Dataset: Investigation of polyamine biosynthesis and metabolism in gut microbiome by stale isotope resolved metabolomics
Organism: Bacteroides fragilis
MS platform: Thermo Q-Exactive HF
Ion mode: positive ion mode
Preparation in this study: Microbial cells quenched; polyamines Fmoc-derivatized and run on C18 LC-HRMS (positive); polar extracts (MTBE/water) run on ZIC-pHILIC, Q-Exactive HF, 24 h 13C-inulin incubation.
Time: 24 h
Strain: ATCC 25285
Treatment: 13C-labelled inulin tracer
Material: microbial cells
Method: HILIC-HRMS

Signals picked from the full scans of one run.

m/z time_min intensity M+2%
448.2216 8.95 3.6e5 -
249.1455 8.95 2.8e5 -
127.0504 8.95 2.2e5 -
156.0705 8.96 1.2e6 -
156.0691 8.96 1.1e6 -
258.0972 8.96 1.0e6 -
81.0454 8.96 4.6e5 -
258.0893 8.96 4.3e5 -
133.0691 8.96 4.3e5 -
97.0401 8.96 4.1e5 -
586.2708 8.96 3.4e5 -
261.1182 8.96 2.4e5 -
483.7354 8.96 2.2e5 -
209.0922 8.97 2.7e6 -
311.1462 8.97 1.3e6 -
219.1340 8.97 8.2e5 -
138.1027 8.97 8.1e5 -
497.7090 8.97 4.4e5 -
412.7168 8.97 3.3e5 -
555.3078 8.97 2.6e5 -
535.2587 8.99 2.2e5 -
178.0589 9.00 7.7e5 -
156.0888 9.01 3.7e5 -
311.1239 9.01 2.5e5 -
156.0700 9.02 1.1e6 -
156.0845 9.02 9.7e5 -
155.8596 9.02 2.2e5 -
203.1392 9.03 8.7e5 -
156.1880 9.03 7.9e5 -
90.1042 9.03 7.8e5 -
90.0076 9.03 6.5e5 -
90.0521 9.03 6.3e5 -
155.9676 9.03 5.9e5 -
156.0871 9.03 4.2e5 -
218.1502 9.03 2.6e5 -
90.0919 9.04 8.6e5 -
334.6775 9.04 6.3e5 -
90.0061 9.05 5.7e5 -
155.9642 9.05 4.4e5 -
204.0869 9.05 2.6e5 -
